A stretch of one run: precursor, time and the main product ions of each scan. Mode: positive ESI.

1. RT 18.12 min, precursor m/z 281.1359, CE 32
* [57.9352,38]
* [58.9331,32]
* [59.9303,18]
* [64.9779,46]
* [80.9486,25]
* [134.9756,27]
* [152.9524,67]
* [152.9862,100]
* [165.0915,39]
* [180.8878,88]
* [181.9256,25]
* [194.8745,26]
* [208.8823,91]
* [210.8811,62]
* [211.8822,52]
* [212.8897,41]
* [213.8882,21]
* [220.8841,34]
* [222.8960,30]
* [226.8925,93]
* [237.0099,35]
* [238.8961,61]
* [240.9112,25]
* [254.9226,37]
* [266.9803,66]
* [267.9678,45]

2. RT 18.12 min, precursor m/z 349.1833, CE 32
* [64.9770,1]
* [80.9474,1]
* [82.9443,1]
* [139.0155,2]
* [199.8707,1]
* [200.8768,4]
* [214.8947,1]
* [216.8745,4]
* [218.8908,4]
* [220.7748,1]
* [240.9114,1]
* [272.9821,7]
* [302.7621,1]
* [302.9464,7]
* [320.9581,8]
* [349.1831,100]

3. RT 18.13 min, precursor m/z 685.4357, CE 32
* [184.0736,4]
* [237.8974,1]
* [685.4323,100]

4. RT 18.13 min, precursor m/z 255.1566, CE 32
* [72.9170,5]
* [76.9327,17]
* [78.0092,5]
* [80.9479,23]
* [87.0809,31]
* [98.9842,7]
* [105.0333,5]
* [109.1030,5]
* [123.0411,5]
* [152.9881,6]
* [166.9457,6]
* [181.0471,5]
* [186.9361,6]
* [196.9559,14]
* [200.8966,5]
* [211.0309,7]
* [212.8800,22]
* [216.8920,9]
* [230.8925,7]
* [241.0371,15]
* [255.1568,100]

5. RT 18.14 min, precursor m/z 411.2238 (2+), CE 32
* [59.9644,35]
* [66.1992,30]
* [73.0997,37]
* [80.9476,85]
* [184.0722,94]
* [189.0124,31]
* [228.3156,31]
* [343.1930,100]
* [378.7512,92]
* [379.2474,43]
* [478.3277,83]

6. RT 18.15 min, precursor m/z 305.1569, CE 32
* [51.9403,9]
* [67.9351,15]
* [68.9426,2]
* [83.9300,2]
* [84.9380,4]
* [102.9481,4]
* [184.8637,2]
* [185.8705,2]
* [201.8654,16]
* [202.8733,39]
* [203.8804,15]
* [204.8842,2]
* [216.8905,7]
* [217.8562,4]
* [218.8682,50]
* [219.8750,19]
* [220.8840,67]
* [221.8842,7]
* [230.8642,5]
* [232.8833,4]
* [234.8993,11]
* [236.8787,2]
* [242.9046,8]
* [248.8771,2]
* [272.9539,3]
* [276.8536,3]
* [290.9628,18]
* [305.1578,100]

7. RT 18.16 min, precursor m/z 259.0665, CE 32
* [51.9405,3]
* [58.0656,4]
* [67.9354,6]
* [80.9476,2]
* [84.9370,2]
* [102.9490,3]
* [144.9588,2]
* [167.0190,10]
* [170.1173,6]
* [183.0159,5]
* [185.0297,32]
* [185.0622,3]
* [189.0043,3]
* [197.0297,12]
* [201.0256,8]
* [201.8642,9]
* [203.8823,4]
* [209.9454,2]
* [212.9746,4]
* [213.0241,2]
* [215.0402,99]
* [218.8670,16]
* [219.8751,18]
* [227.0493,8]
* [231.0377,3]
* [232.8874,2]
* [245.0509,100]

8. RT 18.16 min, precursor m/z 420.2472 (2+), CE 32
* [71.0731,3]
* [80.9486,3]
* [85.1009,4]
* [86.0965,46]
* [125.0006,16]
* [140.9843,6]
* [149.0249,5]
* [149.0602,5]
* [155.9628,9]
* [157.0183,3]
* [163.0165,16]
* [184.0735,41]
* [185.0102,4]
* [186.0106,4]
* [189.0060,4]
* [190.0057,4]
* [203.0237,3]
* [223.0269,3]
* [229.0390,4]
* [298.3189,3]
* [332.1735,3]
* [361.1709,5]
* [362.1634,19]
* [363.1664,3]
* [420.2517,7]
* [478.3298,100]
* [479.3283,21]
* [526.3318,5]

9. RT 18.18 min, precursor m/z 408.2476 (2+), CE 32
* [57.0702,4]
* [86.0965,42]
* [95.0853,5]
* [125.0000,13]
* [155.9618,5]
* [163.0159,19]
* [170.9947,5]
* [171.9933,5]
* [174.9899,6]
* [181.0252,4]
* [184.0740,23]
* [185.0106,5]
* [186.0094,5]
* [189.0060,11]
* [190.0030,12]
* [203.0222,4]
* [225.0417,5]
* [226.0407,5]
* [240.0552,6]
* [335.1592,4]
* [336.1646,4]
* [337.1670,14]
* [338.1655,52]
* [339.1623,6]
* [419.2549,11]
* [478.3291,100]
* [479.3312,20]
* [502.3251,11]

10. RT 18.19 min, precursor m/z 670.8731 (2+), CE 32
* [126.0550,32]
* [138.0551,35]
* [144.0656,26]
* [168.0649,12]
* [186.0762,40]
* [204.0867,54]
* [236.9917,6]
* [252.2690,8]
* [260.0064,7]
* [261.0028,11]
* [264.2684,100]
* [265.2727,16]
* [279.0025,23]
* [279.9990,27]
* [282.2763,8]
* [301.2130,12]
* [302.2119,9]
* [320.0282,7]
* [321.0244,12]
* [332.0275,8]
* [333.0238,16]
* [381.0326,12]
* [382.0296,8]
* [400.0410,7]
* [576.5676,17]
* [900.6755,9]
* [974.6320,10]
* [975.6090,15]

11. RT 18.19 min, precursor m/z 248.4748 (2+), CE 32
* [56.6298,11]
* [96.9377,14]
* [99.0440,12]
* [115.0758,12]
* [116.9852,15]
* [128.9641,16]
* [144.9583,14]
* [146.9738,42]
* [147.9906,34]
* [152.9853,13]
* [159.0664,59]
* [186.0056,34]
* [188.0219,48]
* [189.0051,22]
* [193.9966,12]
* [202.0300,14]
* [203.0231,14]
* [217.0072,15]
* [220.4426,46]
* [227.4511,100]
* [227.9524,43]
* [229.4494,21]
* [233.1548,33]
* [234.0286,24]
* [235.0173,19]
* [236.4563,48]
* [289.9196,25]
* [399.1121,13]

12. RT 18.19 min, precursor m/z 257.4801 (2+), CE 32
* [51.9406,13]
* [67.9349,14]
* [87.0809,13]
* [125.0275,43]
* [140.0695,11]
* [146.9758,10]
* [166.9474,15]
* [180.9610,86]
* [194.9775,51]
* [196.9557,66]
* [199.8731,11]
* [200.8958,11]
* [202.8845,49]
* [203.8822,9]
* [210.9723,100]
* [214.9648,18]
* [216.8833,12]
* [217.8840,41]
* [218.8830,43]
* [219.8856,19]
* [220.8873,12]
* [224.9894,28]
* [225.0726,15]
* [227.4543,21]
* [229.9531,17]
* [230.0037,12]
* [242.9999,19]
* [243.0548,11]

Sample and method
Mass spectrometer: Thermo Q Exactive HF-X Orbitrap
Preparation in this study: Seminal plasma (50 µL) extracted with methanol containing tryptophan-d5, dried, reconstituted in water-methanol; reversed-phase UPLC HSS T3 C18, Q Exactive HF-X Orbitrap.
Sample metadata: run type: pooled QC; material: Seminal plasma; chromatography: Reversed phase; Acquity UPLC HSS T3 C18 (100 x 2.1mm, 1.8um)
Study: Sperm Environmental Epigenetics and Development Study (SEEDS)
